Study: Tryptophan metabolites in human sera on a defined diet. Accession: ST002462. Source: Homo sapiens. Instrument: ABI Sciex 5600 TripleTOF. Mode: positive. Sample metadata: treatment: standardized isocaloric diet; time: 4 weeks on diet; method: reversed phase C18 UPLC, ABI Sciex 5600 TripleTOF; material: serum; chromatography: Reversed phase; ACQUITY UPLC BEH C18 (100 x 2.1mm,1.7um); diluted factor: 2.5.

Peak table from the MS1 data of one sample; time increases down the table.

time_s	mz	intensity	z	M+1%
173	189.062	6.4e2	-	-
173	168.082	1.9e2	-	-
173	108.053	1.3e2	-	-
173	182.101	1.2e2	-	-
173	229.091	1.1e2	-	-
173	371.356	1.1e2	-	-
173	155.123	8.0e1	-	-
173	154.981	6.7e1	-	-
173	139.052	5.6e1	-	-
173	192.177	3.7e1	-	-
175	55.937	1.9e2	-	-
175	129.066	1.2e2	-	-
175	197.148	1.0e2	-	-
175	258.915	6.7e1	-	-
175	192.050	2.8e1	-	-
177	136.074	3.9e2	-	-
177	220.135	3.6e2	-	-
177	383.339	3.5e2	-	-
177	115.973	2.8e2	-	-
177	236.964	2.8e2	-	-
177	200.094	2.4e2	-	-
177	213.119	2.3e2	-	-
177	171.093	2.1e2	-	-
177	116.080	2.1e2	-	-
177	90.953	1.8e2	-	-
177	153.106	1.5e2	-	-
177	167.123	1.4e2	-	-
177	110.018	1.4e2	-	-
177	115.095	1.4e2	-	-
177	413.313	1.3e2	-	-
177	210.947	1.3e2	-	-
177	132.076	1.2e2	-	-
177	239.261	1.2e2	-	-
177	239.114	1.1e2	-	-
177	126.970	1.1e2	-	-
177	179.124	1.0e2	-	-
177	100.940	9.8e1	-	-
177	129.982	9.5e1	-	-
177	108.088	9.4e1	-	-
177	209.112	9.0e1	-	-
177	174.130	8.3e1	-	-
177	95.056	5.7e1	-	-
177	121.112	5.0e1	-	-
180	313.176	2.2e2	-	-
180	184.115	1.4e2	-	-
182	220.206	3.0e2	-	-
182	115.064	2.9e2	-	-
182	91.060	2.6e2	-	-
182	187.078	2.0e2	-	-
182	201.102	1.6e2	-	-
182	111.126	1.3e2	-	-
182	87.951	1.2e2	-	-
182	118.948	1.2e2	-	-
182	215.993	9.5e1	-	-
182	153.145	8.0e1	-	-
182	135.129	7.5e1	-	-
182	102.063	7.4e1	-	-
184	130.097	6.8e2	-	-
184	84.087	2.7e2	-	-
184	167.085	2.2e2	-	-
184	102.099	1.9e2	-	-
184	157.111	1.5e2	-	-
186	195.141	7.6e2	-	-
186	225.097	4.5e2	-	-
186	202.129	3.3e2	-	-
186	149.073	2.0e2	-	-
186	113.043	1.1e2	-	-
186	230.129	9.9e1	-	-
186	201.973	8.8e1	-	-
186	181.135	5.9e1	-	-
186	107.058	4.7e1	-	-
189	218.010	3.9e2	-	-
189	124.051	9.2e1	-	-
189	85.000	2.6e1	-	-
193	158.096	3.7e2	-	-
193	112.085	1.9e2	-	-
193	128.080	1.4e2	-	-
193	140.083	1.0e2	-	-
193	70.070	9.5e1	-	-
193	75.049	5.0e1	-	-
196	137.073	5.2e2	-	-
196	155.085	4.8e2	-	-
196	349.179	4.6e2	-	-
196	121.039	4.3e2	-	-
196	194.138	3.1e2	-	-
196	236.966	2.4e2	-	-
196	127.089	1.7e2	-	-
196	211.167	1.3e2	-	-
198	115.096	7.0e1	-	-
200	195.933	5.1e2	-	-
200	391.325	4.4e2	-	-
200	220.203	3.8e2	-	-
200	193.939	2.8e2	-	-
200	235.193	2.4e2	-	-
200	271.292	2.2e2	-	-
200	141.104	2.1e2	-	-
200	384.346	1.9e2	-	-
200	84.051	1.8e2	-	-
200	253.207	1.6e2	-	-
200	171.014	1.6e2	-	-
